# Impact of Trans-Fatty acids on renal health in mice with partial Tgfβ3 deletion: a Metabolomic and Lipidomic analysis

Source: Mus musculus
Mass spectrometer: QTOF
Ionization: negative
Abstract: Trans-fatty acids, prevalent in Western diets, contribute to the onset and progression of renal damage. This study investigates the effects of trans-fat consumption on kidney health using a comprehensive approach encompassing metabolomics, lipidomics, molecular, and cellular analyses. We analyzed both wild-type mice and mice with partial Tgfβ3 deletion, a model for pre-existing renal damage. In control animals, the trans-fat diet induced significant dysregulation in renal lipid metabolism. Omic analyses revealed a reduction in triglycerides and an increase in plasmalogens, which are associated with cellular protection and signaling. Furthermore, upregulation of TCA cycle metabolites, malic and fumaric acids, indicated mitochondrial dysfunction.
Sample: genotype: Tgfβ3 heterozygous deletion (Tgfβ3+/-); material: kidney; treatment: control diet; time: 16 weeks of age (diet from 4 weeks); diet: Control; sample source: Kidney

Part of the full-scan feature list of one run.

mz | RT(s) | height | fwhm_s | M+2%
794.621 | 1367 | 2.4e3 | 12 | -
500.976 | 1367 | 1.8e3 | 116 | -
254.987 | 1367 | 1.6e3 | 105 | -
93.035 | 1367 | 1.6e3 | 83 | -
478.974 | 1368 | 1.7e3 | 186 | -
306.859 | 1368 | 1.5e3 | 529 | -
576.973 | 1368 | 1.4e3 | 93 | -
696.968 | 1368 | 1.4e3 | 221 | -
595.966 | 1369 | 3.0e3 | 160 | -
550.973 | 1369 | 2.7e3 | 204 | -
217.861 | 1369 | 1.8e3 | 697 | -
412.972 | 1369 | 1.8e3 | 57 | -
1040.940 | 1369 | 1.3e3 | 718 | -
312.984 | 1369 | 1.2e3 | 25 | -
200.986 | 1369 | 1.1e3 | 39 | -
229.916 | 1369 | 1.0e3 | 39 | -
710.967 | 1369 | 1.0e3 | 87 | -
542.967 | 1370 | 3.0e3 | 123 | -
428.977 | 1370 | 2.2e3 | 182 | -
522.966 | 1370 | 1.7e3 | 140 | -
180.914 | 1370 | 1.1e3 | 7 | -
322.886 | 1370 | 9.1e2 | 5 | -
612.958 | 1371 | 3.1e3 | 83 | -
762.947 | 1371 | 2.8e3 | 140 | -
181.992 | 1371 | 2.3e3 | 106 | -
118.980 | 1371 | 1.2e3 | 91 | -
662.955 | 1373 | 3.3e3 | 132 | -
712.951 | 1373 | 3.0e3 | 129 | -
324.992 | 1373 | 1.2e3 | 33 | -
806.972 | 1373 | 1.1e3 | 48 | -
546.979 | 1373 | 8.9e2 | 77 | -
178.993 | 1374 | 1.2e3 | 153 | -
157.932 | 1374 | 9.4e2 | 7 | -
578.968 | 1375 | 1.4e3 | 176 | -
404.979 | 1375 | 1.1e3 | 119 | -
422.971 | 1376 | 1.8e3 | 157 | -
116.986 | 1376 | 1.3e3 | 17 | -
378.981 | 1377 | 2.8e3 | 203 | -
840.954 | 1377 | 2.2e3 | 176 | -
642.961 | 1377 | 2.0e3 | 389 | -
804.971 | 1377 | 1.5e3 | 470 | -
990.943 | 1377 | 1.4e3 | 656 | -
94.981 | 1378 | 1.5e3 | 127 | -
654.980 | 1378 | 1.2e3 | 241 | -
728.959 | 1378 | 1.2e3 | 629 | -
706.961 | 1378 | 1.2e3 | 147 | -
158.939 | 1378 | 1.0e3 | 80 | -
890.950 | 1379 | 2.2e3 | 177 | -
722.952 | 1379 | 2.1e3 | 221 | -
163.926 | 1379 | 1.1e3 | 51 | -
778.955 | 1379 | 1.1e3 | 507 | -
146.987 | 1379 | 9.3e2 | 39 | -
1140.934 | 1379 | 9.0e2 | 86 | -
296.990 | 1380 | 1.5e3 | 93 | -
187.942 | 1380 | 1.3e3 | 211 | -
524.972 | 1381 | 1.8e3 | 433 | -
854.968 | 1381 | 1.8e3 | 188 | -
204.958 | 1381 | 1.1e3 | 7 | -
324.992 | 1381 | 8.9e2 | 31 | -
650.966 | 1382 | 3.5e3 | 449 | -
678.961 | 1382 | 1.3e3 | 192 | -
600.969 | 1383 | 3.1e3 | 249 | -
172.991 | 1384 | 2.4e3 | 100 | -
203.954 | 1384 | 9.0e2 | 14 | -
208.984 | 1385 | 2.4e3 | 143 | -
574.969 | 1385 | 1.5e3 | 168 | -
445.975 | 1385 | 9.3e2 | 13 | -
143.937 | 1386 | 1.1e3 | 34 | -
295.988 | 1386 | 1.1e3 | 18 | -
174.878 | 1387 | 1.3e3 | 699 | -
94.920 | 1387 | 1.1e3 | 92 | -
160.842 | 1387 | 1.1e3 | 86 | -
200.986 | 1387 | 1.1e3 | 56 | -
131.968 | 1387 | 9.1e2 | 21 | -
772.948 | 1388 | 1.8e3 | 701 | -
472.968 | 1388 | 1.8e3 | 115 | -
372.974 | 1388 | 1.5e3 | 206 | -
160.989 | 1389 | 2.5e3 | 50 | -
308.980 | 1389 | 1.1e3 | 60 | -
263.871 | 1389 | 9.3e2 | 37 | -
222.950 | 1390 | 9.4e2 | 29 | -
328.983 | 1391 | 3.5e3 | 176 | -
754.974 | 1391 | 1.6e3 | 220 | -
264.999 | 1391 | 9.9e2 | 45 | -
822.945 | 1392 | 1.9e3 | 256 | -
756.957 | 1392 | 1.1e3 | 473 | -
145.896 | 1393 | 1.0e3 | 107 | -
117.000 | 1394 | 2.6e3 | 252 | -
940.947 | 1394 | 2.0e3 | 391 | -
355.028 | 1394 | 9.9e2 | 29 | -
116.987 | 1395 | 1.6e3 | 22 | -
362.970 | 1395 | 9.1e2 | 9 | -
828.951 | 1396 | 1.0e3 | 181 | -
114.949 | 1397 | 1.1e3 | 92 | -
231.931 | 1398 | 1.3e3 | 175 | -
204.958 | 1398 | 1.1e3 | 18 | -
155.915 | 1398 | 9.8e2 | 12 | -
118.980 | 1398 | 9.7e2 | 9 | -
256.894 | 1398 | 9.6e2 | 50 | -
524.848 | 1398 | 9.1e2 | 17 | -
202.941 | 1399 | 1.8e3 | 85 | -
820.951 | 1399 | 9.7e2 | 39 | -
233.945 | 1400 | 9.0e2 | 7 | -
240.062 | 1401 | 9.6e2 | 66 | -
188.947 | 1402 | 1.3e3 | 106 | -
290.933 | 1402 | 1.0e3 | 8 | -
340.983 | 1402 | 9.2e2 | 10 | -
172.869 | 1403 | 9.1e2 | 48 | -
308.979 | 1406 | 1.1e3 | 19 | -
146.987 | 1406 | 9.3e2 | 26 | -
203.940 | 1408 | 1.1e3 | 29 | -
219.967 | 1409 | 1.1e3 | 17 | -
147.940 | 1409 | 9.4e2 | 86 | -
806.968 | 1410 | 1.1e3 | 30 | -
152.902 | 1410 | 9.0e2 | 18 | -
236.928 | 1412 | 9.7e2 | 7 | -
374.987 | 1413 | 9.2e2 | 31 | -
151.897 | 1414 | 1.2e3 | 183 | -
1024.935 | 1415 | 9.8e2 | 77 | -
104.957 | 1418 | 9.3e2 | 22 | -
160.985 | 1421 | 2.6e3 | 13 | -
134.960 | 1422 | 1.0e3 | 11 | -
294.989 | 1423 | 1.6e3 | 9 | -
180.914 | 1423 | 1.2e3 | 14 | -
176.909 | 1424 | 1.2e3 | 152 | -
152.899 | 1425 | 9.5e2 | 18 | -
398.886 | 1426 | 1.1e3 | 147 | -
99.945 | 1427 | 1.4e3 | 61 | -
233.945 | 1429 | 9.2e2 | 6 | -
770.955 | 1432 | 9.0e2 | 25 | -
371.901 | 1436 | 9.8e2 | 145 | -
160.984 | 1437 | 2.3e3 | 13 | -
104.958 | 1438 | 1.1e3 | 9 | -
129.867 | 1438 | 9.3e2 | 14 | -
174.997 | 1440 | 9.9e2 | 35 | -
324.887 | 1441 | 1.0e3 | 31 | -
131.969 | 1441 | 9.9e2 | 127 | -
906.950 | 1443 | 1.0e3 | 38 | -
204.983 | 1444 | 2.5e3 | 257 | -
116.986 | 1444 | 1.7e3 | 67 | -
178.952 | 1444 | 1.2e3 | 80 | -
806.963 | 1445 | 9.7e2 | 11 | -
152.901 | 1447 | 1.2e3 | 60 | -
180.915 | 1447 | 1.2e3 | 20 | -
143.938 | 1447 | 1.1e3 | 58 | -
1074.929 | 1447 | 9.4e2 | 104 | -
204.956 | 1450 | 1.1e3 | 16 | -
260.915 | 1451 | 8.9e2 | 10 | -
322.892 | 1452 | 9.2e2 | 9 | -
308.909 | 1453 | 1.0e3 | 14 | -
137.900 | 1454 | 1.2e3 | 30 | -
165.938 | 1454 | 9.0e2 | 22 | -
160.977 | 1455 | 2.4e3 | 54 | -
95.953 | 1455 | 1.1e3 | 127 | -
660.822 | 1456 | 1.1e3 | 268 | -
200.940 | 1458 | 1.1e3 | 208 | -
240.062 | 1458 | 9.8e2 | 58 | -
272.960 | 1458 | 9.5e2 | 220 | -
139.891 | 1459 | 1.1e3 | 380 | -
296.990 | 1460 | 1.1e3 | 31 | -
203.943 | 1461 | 9.6e2 | 8 | -
254.932 | 1462 | 1.1e3 | 18 | -
138.907 | 1462 | 1.1e3 | 25 | -
178.993 | 1462 | 9.7e2 | 61 | -
598.852 | 1463 | 1.2e3 | 372 | -
94.919 | 1463 | 1.1e3 | 28 | -
213.015 | 1465 | 9.6e2 | 30 | -
294.986 | 1466 | 1.3e3 | 41 | -
322.888 | 1468 | 1.2e3 | 49 | -
165.979 | 1468 | 1.1e3 | 84 | -
180.900 | 1469 | 2.0e3 | 71 | -
129.938 | 1469 | 1.2e3 | 216 | -
397.227 | 1470 | 1.0e3 | 35 | -
104.996 | 1471 | 9.3e2 | 52 | -
160.976 | 1472 | 2.2e3 | 9 | -
1049.934 | 1472 | 8.9e2 | 129 | -
330.897 | 1473 | 1.3e3 | 207 | -
174.997 | 1474 | 1.1e3 | 14 | -
163.926 | 1474 | 1.1e3 | 265 | -
94.920 | 1474 | 1.1e3 | 25 | -
340.204 | 1474 | 1.0e3 | 242 | -
654.978 | 1474 | 9.1e2 | 29 | -
226.966 | 1475 | 3.6e3 | 710 | -
1052.941 | 1475 | 9.3e2 | 25 | -
760.962 | 1475 | 8.9e2 | 10 | -
1144.925 | 1476 | 3.1e3 | 261 | -
846.956 | 1477 | 1.8e3 | 345 | -
375.843 | 1477 | 9.2e2 | 36 | -
137.900 | 1478 | 1.1e3 | 17 | -
734.825 | 1478 | 1.1e3 | 34 | -
308.980 | 1480 | 9.2e2 | 14 | -
592.836 | 1483 | 9.2e2 | 83 | -
373.954 | 1484 | 1.2e3 | 10 | -
99.945 | 1485 | 1.3e3 | 39 | -
1145.928 | 1487 | 9.8e2 | 180 | -
322.893 | 1488 | 1.1e3 | 13 | -
174.997 | 1488 | 9.2e2 | 17 | -
204.956 | 1489 | 1.4e3 | 25 | -
104.959 | 1489 | 9.0e2 | 14 | -
236.929 | 1490 | 9.7e2 | 9 | -
147.941 | 1491 | 1.1e3 | 47 | -
170.871 | 1491 | 1.1e3 | 14 | -
246.937 | 1491 | 9.3e2 | 4 | -
182.898 | 1491 | 9.2e2 | 9 | -
510.980 | 1492 | 1.1e3 | 139 | -
165.938 | 1492 | 9.7e2 | 27 | -
297.901 | 1492 | 9.6e2 | 25 | -
760.951 | 1492 | 9.5e2 | 7 | -
424.911 | 1492 | 8.9e2 | 24 | -
324.886 | 1493 | 1.3e3 | 79 | -
180.915 | 1494 | 1.1e3 | 15 | -
374.986 | 1494 | 1.0e3 | 28 | -
724.871 | 1494 | 1.0e3 | 213 | -
262.860 | 1495 | 1.3e3 | 198 | -
103.951 | 1495 | 9.8e2 | 10 | -
178.951 | 1496 | 1.3e3 | 40 | -
296.989 | 1496 | 1.1e3 | 7 | -
180.900 | 1497 | 1.9e3 | 58 | -
158.938 | 1497 | 8.8e2 | 15 | -
254.928 | 1499 | 1.0e3 | 22 | -
530.866 | 1500 | 1.1e3 | 254 | -
322.889 | 1500 | 9.8e2 | 10 | -
266.151 | 1501 | 1.4e3 | 105 | -
1024.939 | 1502 | 1.3e3 | 55 | -
294.986 | 1502 | 1.1e3 | 36 | -
222.949 | 1502 | 9.4e2 | 28 | -
372.975 | 1503 | 9.5e2 | 77 | -
373.954 | 1504 | 9.9e2 | 9 | -
305.916 | 1505 | 9.0e2 | 8 | -
151.897 | 1506 | 1.3e3 | 151 | -
458.002 | 1506 | 9.1e2 | 12 | -
354.980 | 1507 | 1.1e3 | 41 | -
143.937 | 1509 | 1.0e3 | 49 | -
225.898 | 1511 | 8.9e2 | 29 | -
1012.928 | 1512 | 1.4e3 | 220 | -
191.948 | 1513 | 2.7e3 | 689 | -
912.935 | 1513 | 2.3e3 | 166 | -
718.853 | 1513 | 1.3e3 | 534 | -
412.975 | 1513 | 1.0e3 | 31 | -
852.955 | 1513 | 9.3e2 | 281 | -
393.172 | 1514 | 1.7e3 | 713 | -
318.979 | 1514 | 1.3e3 | 303 | -
250.145 | 1514 | 1.3e3 | 386 | -
138.907 | 1514 | 1.2e3 | 452 | -
94.921 | 1514 | 1.2e3 | 25 | -
96.939 | 1514 | 1.1e3 | 12 | -
170.943 | 1514 | 1.1e3 | 11 | -
104.957 | 1514 | 9.2e2 | 20 | -
388.874 | 1515 | 1.2e3 | 83 | -
706.960 | 1515 | 1.0e3 | 96 | -
229.916 | 1515 | 9.3e2 | 54 | -
174.997 | 1516 | 1.0e3 | 18 | -
976.945 | 1517 | 1.0e3 | 225 | -
160.976 | 1518 | 2.5e3 | 47 | -
222.950 | 1518 | 1.1e3 | 50 | -
135.912 | 1519 | 2.1e3 | 40 | -
643.849 | 1519 | 9.1e2 | 28 | -
160.989 | 1520 | 3.0e3 | 197 | -
180.906 | 1520 | 1.7e3 | 9 | -
204.956 | 1520 | 1.3e3 | 8 | -
1074.930 | 1520 | 9.0e2 | 133 | -
148.901 | 1521 | 1.4e3 | 43 | -
1140.933 | 1521 | 1.1e3 | 235 | -
202.941 | 1522 | 2.1e3 | 217 | -
439.888 | 1522 | 1.2e3 | 377 | -
1054.954 | 1522 | 1.1e3 | 338 | -
131.951 | 1523 | 2.4e3 | 606 | -
137.902 | 1523 | 9.9e2 | 9 | -
297.900 | 1523 | 9.5e2 | 7 | -
412.976 | 1523 | 9.4e2 | 4 | -
94.918 | 1524 | 1.2e3 | 10 | -
178.953 | 1526 | 1.3e3 | 56 | -
188.933 | 1527 | 1.1e3 | 17 | -
384.984 | 1527 | 1.0e3 | 13 | -
231.928 | 1527 | 9.5e2 | 5 | -
139.006 | 1528 | 9.4e2 | 22 | -
473.285 | 1529 | 1.5e3 | 191 | -
981.939 | 1529 | 1.1e3 | 557 | -
254.932 | 1529 | 1.0e3 | 9 | -
710.964 | 1530 | 1.0e3 | 88 | -
182.898 | 1530 | 9.6e2 | 29 | -
117.000 | 1531 | 2.9e3 | 423 | -
128.933 | 1531 | 1.4e3 | 135 | -
654.978 | 1531 | 9.7e2 | 140 | -
514.893 | 1532 | 2.0e3 | 643 | -
188.947 | 1532 | 1.4e3 | 47 | -
147.011 | 1532 | 1.1e3 | 64 | -
592.836 | 1532 | 9.7e2 | 209 | -
341.109 | 1533 | 1.5e3 | 504 | -
806.969 | 1533 | 1.3e3 | 92 | -
424.983 | 1533 | 1.2e3 | 142 | -
254.929 | 1533 | 1.1e3 | 31 | -
1080.928 | 1533 | 1.0e3 | 272 | -
152.902 | 1533 | 9.7e2 | 53 | -
962.932 | 1534 | 1.7e3 | 216 | -
256.894 | 1534 | 1.4e3 | 141 | -
1062.924 | 1534 | 1.3e3 | 158 | -
1112.920 | 1534 | 1.2e3 | 89 | -
94.923 | 1534 | 1.2e3 | 11 | -
236.978 | 1534 | 1.1e3 | 40 | -
163.978 | 1534 | 9.3e2 | 15 | -
862.939 | 1535 | 2.6e3 | 131 | -
231.931 | 1535 | 1.3e3 | 40 | -
186.980 | 1535 | 1.0e3 | 190 | -
143.937 | 1535 | 1.0e3 | 20 | -
180.905 | 1536 | 1.7e3 | 7 | -
974.936 | 1536 | 1.2e3 | 765 | -
297.900 | 1536 | 9.8e2 | 13 | -
646.971 | 1536 | 9.2e2 | 136 | -
446.905 | 1537 | 2.3e3 | 647 | -
86.977 | 1537 | 1.6e3 | 535 | -
666.839 | 1537 | 1.3e3 | 521 | -
660.968 | 1537 | 1.1e3 | 100 | -
892.946 | 1537 | 1.1e3 | 397 | -
460.984 | 1537 | 9.7e2 | 39 | -
760.954 | 1537 | 8.9e2 | 31 | -
236.929 | 1538 | 9.8e2 | 41 | -
147.941 | 1538 | 9.2e2 | 23 | -
362.942 | 1539 | 2.0e3 | 383 | -
104.959 | 1539 | 1.0e3 | 22 | -
174.997 | 1539 | 9.5e2 | 36 | -
179.903 | 1540 | 1.2e3 | 387 | -
507.875 | 1540 | 1.0e3 | 172 | -
188.944 | 1541 | 1.2e3 | 6 | -
488.828 | 1541 | 9.7e2 | 73 | -
950.945 | 1544 | 2.1e3 | 715 | -
135.911 | 1544 | 1.6e3 | 6 | -
137.900 | 1544 | 1.2e3 | 74 | -
95.953 | 1544 | 9.3e2 | 41 | -
122.932 | 1545 | 1.4e3 | 45 | -
384.983 | 1545 | 9.9e2 | 14 | -
270.980 | 1545 | 8.9e2 | 23 | -
188.933 | 1548 | 1.0e3 | 11 | -
180.900 | 1549 | 1.7e3 | 13 | -
322.892 | 1549 | 1.3e3 | 30 | -
373.954 | 1550 | 1.1e3 | 10 | -
182.897 | 1550 | 9.4e2 | 10 | -
236.929 | 1550 | 9.3e2 | 9 | -
398.885 | 1551 | 1.3e3 | 213 | -
308.908 | 1552 | 8.9e2 | 35 | -
293.987 | 1553 | 1.1e3 | 19 | -
170.871 | 1554 | 1.1e3 | 34 | -
119.946 | 1554 | 1.0e3 | 35 | -
404.978 | 1554 | 9.1e2 | 20 | -
610.973 | 1555 | 1.1e3 | 116 | -
163.978 | 1555 | 9.7e2 | 21 | -
371.900 | 1556 | 1.1e3 | 17 | -
388.874 | 1556 | 1.1e3 | 20 | -
160.976 | 1557 | 2.5e3 | 63 | -
278.912 | 1557 | 9.5e2 | 9 | -
249.978 | 1558 | 3.7e3 | 785 | -
582.880 | 1558 | 1.9e3 | 332 | -
306.917 | 1558 | 1.5e3 | 203 | -
188.943 | 1558 | 1.1e3 | 15 | -
412.975 | 1558 | 9.6e2 | 38 | -
1006.944 | 1558 | 9.2e2 | 20 | -
136.910 | 1559 | 2.7e3 | 655 | -
186.934 | 1559 | 2.1e3 | 757 | -
324.887 | 1559 | 1.1e3 | 56 | -
180.903 | 1560 | 1.8e3 | 13 | -
426.969 | 1561 | 1.8e3 | 487 | -
1024.941 | 1561 | 1.1e3 | 138 | -
842.950 | 1561 | 1.1e3 | 435 | -
104.959 | 1561 | 1.0e3 | 11 | -
191.931 | 1561 | 9.4e2 | 19 | -
374.985 | 1561 | 9.2e2 | 10 | -
165.979 | 1562 | 1.1e3 | 35 | -
135.903 | 1563 | 2.7e3 | 246 | -
354.980 | 1563 | 1.1e3 | 93 | -
576.973 | 1563 | 9.9e2 | 152 | -
294.953 | 1567 | 2.3e3 | 645 | -
178.977 | 1567 | 1.1e3 | 13 | -
170.871 | 1568 | 1.0e3 | 13 | -
365.889 | 1569 | 1.2e3 | 377 | -
225.897 | 1569 | 1.0e3 | 76 | -
397.227 | 1570 | 9.3e2 | 19 | -
147.940 | 1572 | 1.0e3 | 37 | -
254.933 | 1573 | 1.3e3 | 6 | -
328.955 | 1573 | 8.9e2 | 9 | -
95.953 | 1574 | 1.1e3 | 47 | -
104.959 | 1574 | 1.1e3 | 20 | -
460.984 | 1574 | 9.5e2 | 100 | -
180.904 | 1575 | 1.9e3 | 7 | -
219.967 | 1575 | 9.1e2 | 7 | -
268.983 | 1576 | 1.7e3 | 228 | -
299.934 | 1576 | 1.1e3 | 12 | -
322.889 | 1577 | 1.0e3 | 27 | -
240.062 | 1577 | 9.4e2 | 44 | -
294.986 | 1578 | 1.3e3 | 90 | -
492.898 | 1579 | 9.2e2 | 7 | -
96.939 | 1580 | 1.1e3 | 11 | -
296.990 | 1580 | 1.0e3 | 74 | -
134.961 | 1580 | 9.4e2 | 31 | -
86.954 | 1581 | 1.4e3 | 349 | -
68.996 | 1582 | 1.7e3 | 159 | -
204.956 | 1582 | 1.5e3 | 13 | -
734.825 | 1582 | 1.0e3 | 113 | -
104.996 | 1582 | 9.5e2 | 70 | -
269.131 | 1583 | 1.2e3 | 246 | -
624.964 | 1583 | 1.2e3 | 95 | -
